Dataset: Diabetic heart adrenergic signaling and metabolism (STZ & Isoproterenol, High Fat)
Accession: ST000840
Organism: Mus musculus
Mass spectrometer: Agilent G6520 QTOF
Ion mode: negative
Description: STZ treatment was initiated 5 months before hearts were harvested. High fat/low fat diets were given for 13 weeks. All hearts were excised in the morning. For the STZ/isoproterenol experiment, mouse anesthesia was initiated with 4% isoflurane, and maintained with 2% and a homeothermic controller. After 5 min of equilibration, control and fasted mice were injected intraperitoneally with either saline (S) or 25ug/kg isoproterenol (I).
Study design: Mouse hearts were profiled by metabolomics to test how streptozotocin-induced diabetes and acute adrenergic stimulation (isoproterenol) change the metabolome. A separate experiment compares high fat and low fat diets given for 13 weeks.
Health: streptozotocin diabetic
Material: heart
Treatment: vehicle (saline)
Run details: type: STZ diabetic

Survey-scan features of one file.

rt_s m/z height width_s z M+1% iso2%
1167 302.926 8.9e2 12 - - -
1167 361.041 8.5e2 5 - - -
1167 385.950 8.2e2 8 - - -
1168 168.980 3.0e3 19 - - -
1168 526.983 1.8e3 7 - - -
1168 429.003 1.7e3 11 - - -
1168 612.101 1.5e3 4 - - -
1168 174.942 1.4e3 15 - - -
1168 398.995 1.2e3 6 - - -
1168 552.077 1.1e3 11 - - -
1168 410.942 1.0e3 8 - - -
1168 280.987 8.8e2 8 - - -
1168 135.024 8.5e2 18 - - -
1169 300.964 1.9e3 13 - - -
1169 206.057 1.6e3 8 - - -
1169 160.952 1.5e3 13 - - -
1169 564.031 9.7e2 8 - - -
1169 313.953 9.0e2 17 - - -
1169 470.909 8.4e2 7 - - -
1170 134.039 1.4e3 11 - - -
1170 394.929 1.1e3 9 - - -
1171 664.094 2.2e3 11 1 22 -
1172 309.087 3.1e3 12 1 21 -
1172 234.907 1.7e3 17 - - -
1172 402.908 8.6e2 13 - - -
1173 1112.949 1.0e3 176 - - -
1173 116.950 9.8e2 20 - - -
1173 434.277 8.3e2 39 - - -
1174 118.935 3.3e3 12 - - -
1174 266.927 2.5e3 8 - - -
1174 194.897 2.2e3 28 - - -
1174 174.938 1.8e3 11 - - -
1174 176.890 9.0e2 10 - - -
1174 156.935 9.0e2 33 - - -
1175 288.935 3.3e3 6 - - -
1175 252.901 2.5e3 7 - - -
1175 378.954 1.9e3 11 - - -
1175 134.906 1.7e3 9 - - -
1175 110.978 1.5e3 5 - - -
1175 256.224 8.3e2 23 - - -
1176 272.870 1.5e3 17 - - -
1176 246.955 1.0e3 16 - - -
1178 262.992 1.7e3 38 - - -
1178 420.977 1.3e3 8 - - -
1178 583.036 1.0e3 8 - - -
1178 493.006 8.8e2 9 - - -
1179 709.084 4.6e3 9 1 32 24
1179 504.056 3.0e3 9 1 23 -
1179 478.964 2.8e3 8 1 24 -
1179 386.016 1.7e3 11 - - -
1179 731.065 1.3e3 8 1 37 -
1179 959.941 9.1e2 68 - - -
1180 400.990 2.6e3 10 - - -
1180 230.010 2.2e3 17 - - -
1180 280.010 1.1e3 6 - - -
1180 382.972 9.8e2 11 - - -
1180 938.967 9.1e2 148 - - -
1181 344.995 2.0e3 9 - - -
1181 935.148 1.3e3 8 1 51 -
1181 210.986 1.1e3 10 - - -
1181 380.965 1.0e3 12 - - -
1181 127.067 9.6e2 8 - - -
1182 171.056 1.2e3 10 - - -
1182 360.970 1.1e3 8 - - -
1183 655.083 4.1e3 13 1 31 16
1183 661.103 2.0e3 11 1 29 -
1183 354.029 1.6e3 14 - - -
1184 247.035 1.8e3 17 - - -
1184 693.036 1.0e3 6 - - -
1184 257.911 9.0e2 24 - - -
1185 671.057 2.8e3 13 1 28 29
1185 138.931 1.0e3 44 - - -
1185 338.032 8.9e2 15 - - -
1185 677.062 8.2e2 13 - - -
1186 455.079 2.0e3 10 1 24 -
1186 270.926 1.2e3 6 - - -
1186 116.953 9.1e2 16 - - -
1187 198.943 2.9e3 18 1 20 -
1187 366.910 2.1e3 10 - - -
1187 173.947 1.1e3 39 - - -
1188 287.935 1.6e3 11 - - -
1188 489.259 1.1e3 39 - - -
1188 197.947 1.0e3 15 - - -
1188 155.938 8.2e2 23 - - -
1189 258.909 3.2e3 50 - - -
1189 336.884 1.7e3 37 - - -
1189 259.908 9.1e2 26 - - -
1189 463.252 8.4e2 29 - - -
1190 214.902 1.4e3 16 - - -
1190 196.893 1.3e3 17 - - -
1191 208.923 4.1e3 15 1 11 43
1191 233.912 2.8e3 14 - - -
1191 194.897 1.8e3 8 - - -
1191 449.270 1.1e3 80 - - -
1192 234.910 2.6e3 16 - - -
1192 643.092 1.5e3 14 1 32 -
1192 310.887 1.4e3 12 - - -
1192 312.892 1.1e3 27 - - -
1193 292.878 2.3e3 14 - - -
1193 580.024 1.9e3 9 - - -
1193 364.872 1.6e3 10 - - -
1193 396.849 1.1e3 26 - - -
1193 268.890 8.3e2 9 - - -
1193 595.998 8.1e2 15 - - -
1195 230.986 3.5e3 10 - - -
1195 245.000 2.8e3 9 - - -
1195 373.083 1.7e3 10 - - -
1195 257.914 8.1e2 9 - - -
1196 174.944 1.3e3 8 - - -
1197 262.995 1.6e3 7 - - -
1198 337.040 1.3e3 11 - - -
1198 365.004 1.0e3 9 - - -
1198 314.948 9.3e2 8 - - -
1199 423.011 1.7e3 14 - - -
1199 324.933 1.3e3 11 - - -
1199 251.116 1.0e3 10 - - -
1200 304.046 4.0e3 12 1 26 -
1201 561.956 4.2e3 12 1 31 17
1201 580.969 1.7e3 12 - - -
1201 372.037 1.2e3 16 - - -
1201 386.007 1.2e3 15 - - -
1201 513.022 1.1e3 13 - - -
1201 441.953 9.0e2 13 - - -
1202 419.971 2.9e3 15 - - -
1202 775.021 8.7e2 9 - - -
1202 705.131 8.2e2 9 1 54 -
1203 428.034 3.1e3 10 - - -
1203 737.054 1.7e3 11 1 32 -
1203 421.966 1.6e3 13 - - -
1203 509.977 1.5e3 13 - - -
1203 390.003 1.3e3 13 - - -
1203 517.022 1.3e3 12 - - -
1203 194.896 1.2e3 6 - - -
1203 383.040 1.1e3 11 - - -
1203 696.093 9.1e2 7 - - -
1204 450.013 3.5e3 15 1 27 -
1204 360.059 3.0e3 13 - - -
1204 753.049 2.9e3 11 1 31 12
1204 432.002 1.4e3 15 - - -
1204 1078.104 1.1e3 11 1 41 -
1204 657.941 1.1e3 12 - - -
1204 730.091 9.9e2 12 - - -
1204 135.037 9.0e2 14 - - -
1204 449.012 8.8e2 14 - - -
1204 1084.111 8.5e2 10 - - -
1205 1062.129 3.0e3 10 1 34 -
1205 717.058 2.1e3 9 - - -
1205 653.115 1.8e3 12 1 31 -
1205 732.049 1.7e3 10 1 49 -
1205 435.049 1.4e3 13 - - -
1205 1040.144 1.4e3 9 1 54 -
1205 192.980 1.4e3 15 - - -
1205 527.985 1.3e3 13 - - -
1205 138.972 1.3e3 19 - - -
1205 639.931 1.2e3 13 1 52 34
1205 707.113 9.9e2 10 - - -
1205 439.035 9.8e2 11 - - -
1206 516.033 3.7e3 11 - - -
1206 576.052 2.3e3 14 1 29 -
1206 704.126 2.1e3 10 - - -
1206 150.971 2.1e3 13 - - -
1206 701.079 1.5e3 12 1 28 -
1206 581.960 1.2e3 13 - - -
1206 254.020 1.2e3 7 - - -
1207 606.060 1.3e3 15 - - -
1207 828.978 1.1e3 4 - - -
1207 835.031 9.9e2 6 - - -
1207 851.002 9.2e2 5 - - -
1208 604.045 2.1e3 10 1 19 -
1208 588.050 1.8e3 13 1 28 -
1208 813.047 1.7e3 5 - - -
1208 459.029 1.5e3 10 - - -
1208 529.974 1.3e3 5 - - -
1208 487.976 1.2e3 7 - - -
1209 459.982 2.7e3 9 - - -
1209 312.877 2.3e3 5 - - -
1209 485.970 2.2e3 6 - - -
1209 601.924 1.1e3 5 - - -
1210 459.979 3.0e3 8 - - -
1210 585.951 1.8e3 8 1 20 -
1211 565.941 1.3e3 6 1 29 -
1211 583.943 9.6e2 8 - - -
1211 683.920 9.4e2 5 - - -
1212 165.009 1.3e3 11 - - -
1212 291.017 9.8e2 10 - - -
1213 114.926 3.1e3 8 - - -
1214 1033.906 2.8e3 9 1 24 14
1214 121.022 1.7e3 10 - - -
1215 214.880 1.5e3 16 - - -
1216 158.919 1.7e3 12 - - -
1217 232.894 4.2e3 21 - - -
1217 175.029 3.5e3 9 - - -
1217 354.830 8.5e2 10 - - -
1218 336.871 3.5e3 33 - - -
1218 96.963 3.2e3 41 - - -
1218 436.805 2.6e3 9 - - -
1218 330.867 2.4e3 16 - - -
1218 316.864 1.6e3 28 - - -
1219 450.816 1.5e3 42 - - -
1219 238.890 1.2e3 11 - - -
1219 280.896 8.3e2 42 - - -
1219 412.857 8.2e2 12 - - -
1220 394.830 2.3e3 27 1 17 -
1220 1017.936 2.2e3 25 1 28 -
1220 414.831 1.2e3 11 - - -
1220 178.876 1.1e3 15 - - -
1220 456.820 8.8e2 16 - - -
1220 478.795 8.5e2 15 - - -
1220 318.859 8.5e2 39 - - -
1220 693.950 8.1e2 15 - - -
1221 414.826 1.2e3 19 - - -
1221 358.864 1.1e3 9 - - -
1222 512.765 9.4e2 15 - - -
1223 78.953 4.3e3 51 - - -
1223 356.835 3.0e3 34 - - -
1223 118.944 2.6e3 48 - - -
1223 514.761 1.1e3 21 - - -
1223 220.888 9.2e2 44 - - -
1224 291.015 1.3e3 34 - - -
1224 531.252 9.4e2 36 - - -
1225 178.956 9.8e2 26 - - -
1226 158.922 1.1e3 17 - - -
1226 298.856 1.1e3 34 - - -
1226 235.903 1.0e3 19 - - -
1226 175.937 8.9e2 38 - - -
1227 352.843 1.9e3 36 - - -
1227 454.809 1.4e3 18 - - -
1227 238.890 1.2e3 25 - - -
1227 340.862 1.0e3 38 - - -
1227 677.996 8.4e2 39 - - -
1228 276.879 1.4e3 21 - - -
1228 505.238 1.1e3 44 - - -
1230 283.250 1.8e3 202 1 26 -
1230 297.856 9.9e2 34 - - -
1231 392.844 1.5e3 36 - - -
1231 237.891 9.9e2 31 - - -
1232 436.797 1.5e3 13 - - -
1232 315.866 1.4e3 32 - - -
1232 358.861 1.0e3 19 - - -
1233 374.831 4.5e3 33 1 19 27
1233 156.926 2.6e3 46 - - -
1233 693.954 8.4e2 57 - - -
1234 476.806 1.3e3 42 - - -
1234 260.898 1.1e3 27 - - -
1234 396.835 1.0e3 31 - - -
1235 434.802 2.8e3 21 - - -
1236 376.829 1.0e3 13 - - -
1237 232.903 3.4e3 5 - - -
1237 242.986 1.1e3 9 - - -
1238 178.877 1.3e3 17 - - -
1238 256.890 1.1e3 8 - - -
1239 375.829 8.1e2 10 - - -
1242 178.953 8.8e2 21 - - -
1243 313.877 1.7e3 18 - - -
1244 338.871 1.6e3 42 - - -
1244 274.864 1.3e3 6 - - -
1244 152.919 9.5e2 27 - - -
1245 390.851 2.7e3 25 - - -
1245 330.880 2.5e3 21 1 17 -
1245 194.929 2.4e3 9 - - -
1245 292.875 1.3e3 13 - - -
1245 560.046 1.1e3 24 - - -
1246 372.840 3.7e3 29 1 22 -
1246 235.901 2.0e3 25 - - -
1246 200.933 9.1e2 28 - - -
1246 253.909 8.6e2 23 - - -
1247 432.806 1.9e3 27 - - -
1247 276.872 1.2e3 8 - - -
1247 352.838 1.1e3 14 - - -
1247 295.866 1.1e3 23 - - -
1248 262.992 3.6e3 36 - - -
1248 396.842 9.3e2 11 - - -
1249 354.832 1.6e3 28 - - -
1249 398.836 1.2e3 28 - - -
1250 198.940 1.8e3 8 - - -
1250 133.002 8.7e2 19 - - -
1251 246.979 1.0e3 7 - - -
1254 196.902 1.4e3 12 - - -
1254 384.950 9.1e2 24 - - -
1256 350.845 9.9e2 21 - - -
1257 261.030 1.0e3 6 - - -
1259 396.845 1.3e3 32 - - -
1260 828.960 1.1e3 271 - - -
1260 332.846 1.1e3 25 - - -
1261 307.064 1.3e3 25 - - -
1263 274.872 1.1e3 7 - - -
1265 112.930 9.8e2 15 - - -
1265 489.254 8.2e2 27 - - -
1266 312.890 1.5e3 17 - - -
1266 257.910 9.7e2 20 - - -
1268 294.875 8.9e2 17 - - -
1268 337.881 8.8e2 57 - - -
1269 364.872 2.0e3 25 - - -
1270 288.897 3.9e3 25 - - -
1271 287.897 1.3e3 6 - - -
1271 307.065 8.3e2 13 - - -
1273 292.877 3.5e3 28 - - -
1273 136.928 2.4e3 68 - - -
1273 310.887 2.1e3 22 - - -
1273 476.072 1.2e3 10 - - -
1274 133.005 8.9e2 24 - - -
1274 434.280 8.5e2 19 - - -
1275 233.912 3.8e3 25 - - -
1275 287.899 1.5e3 25 - - -
1276 366.875 1.0e3 14 - - -
1277 214.904 2.3e3 20 - - -
1277 138.933 9.7e2 35 - - -
1277 293.877 8.7e2 25 - - -
1278 259.907 8.3e2 45 - - -
1279 229.005 2.4e3 5 - - -
1279 372.123 1.6e3 9 - - -
1280 358.109 3.2e3 9 1 31 -
1280 603.936 9.9e2 56 - - -
1280 330.845 9.2e2 6 - - -
1281 344.094 3.5e3 6 - - -
1281 261.058 1.2e3 12 - - -
1281 270.881 8.6e2 8 - - -
1282 247.044 2.1e3 17 - - -
1282 307.061 9.1e2 13 - - -
1282 421.989 8.1e2 7 - - -
1283 350.845 3.5e3 9 - - -
1283 196.894 2.4e3 18 - - -
1283 399.989 1.9e3 10 - - -
1283 419.991 1.7e3 8 - - -
1283 440.010 1.5e3 10 - - -
1283 428.819 9.2e2 8 1 36 -
1284 159.883 1.1e3 10 - - -
1284 725.074 1.0e3 5 - - -
1285 732.052 2.4e3 8 - - -
1285 405.990 1.0e3 6 - - -
1286 358.100 9.7e2 6 - - -
1286 1058.112 9.0e2 10 1 58 -
1287 747.295 2.8e3 11 1 32 18
1287 192.979 1.7e3 25 - - -
1288 482.948 8.4e2 26 - - -
1289 577.036 2.0e3 19 - - -
1289 1095.332 9.5e2 10 1 51 -
1290 581.949 1.9e3 21 - - -
1290 737.014 1.0e3 19 - - -
1291 229.009 2.4e3 11 - - -
1291 385.980 2.0e3 29 - - -
1291 150.970 1.8e3 27 - - -
1291 484.961 1.3e3 17 - - -
1291 388.979 9.1e2 25 - - -
1291 373.021 8.7e2 12 - - -
1292 1065.078 4.0e3 17 1 42 22
1292 719.028 1.9e3 11 - - -
1292 563.939 1.7e3 16 - - -
1292 1087.061 1.4e3 19 - - -
1292 386.981 1.4e3 22 - - -
1292 756.014 1.2e3 19 - - -
1292 564.938 1.1e3 19 1 46 -
1292 654.099 8.6e2 15 - - -
1292 906.077 8.2e2 27 - - -
1293 504.970 3.5e3 18 - - -
1293 426.980 3.1e3 17 - - -
1293 96.963 1.3e3 30 - - -
1294 739.023 3.6e3 23 1 30 -
1294 510.958 1.8e3 23 - - -
1294 528.970 1.5e3 24 - - -
1294 588.935 1.1e3 15 - - -
1295 466.972 2.3e3 20 - - -
1295 267.060 1.7e3 27 - - -
1295 138.971 1.4e3 27 - - -
1295 371.009 1.4e3 19 - - -
1295 776.992 1.3e3 21 - - -
1295 658.925 1.3e3 17 1 38 40
1295 698.070 9.6e2 20 - - -
1295 983.959 8.6e2 10 - - -
1295 422.948 8.3e2 19 - - -
1296 450.995 3.3e3 27 - - -
1296 262.991 2.5e3 21 - - -
1296 1081.055 1.5e3 18 1 47 -
1296 420.950 1.5e3 28 - - -
1297 755.009 3.5e3 22 - - -
1297 229.003 2.7e3 16 - - -
1297 640.914 1.6e3 17 - - -
1297 582.948 1.4e3 16 - - -
1297 703.047 1.4e3 23 1 33 -
1297 449.996 1.1e3 16 - - -
1298 719.031 2.0e3 10 - - -
1298 761.001 8.5e2 23 - - -
1299 390.986 2.4e3 30 - - -
1299 247.040 1.3e3 7 - - -
1299 1103.034 9.6e2 21 - - -
1299 280.223 8.8e2 71 - - -
1300 432.985 1.4e3 30 - - -
1302 274.868 4.0e3 12 - - -
1302 136.923 2.2e3 7 - - -
1302 524.925 1.7e3 16 1 32 21
1302 428.819 1.3e3 12 - - -
1303 178.878 2.0e3 9 - - -
1303 132.896 1.2e3 9 - - -
1303 174.891 1.0e3 10 - - -
1304 159.882 2.8e3 10 1 20 -
1304 192.900 2.6e3 13 - - -
1304 177.885 2.1e3 12 - - -
1304 442.935 1.4e3 30 - - -
1304 117.921 1.2e3 12 - - -
1304 376.840 8.4e2 13 - - -
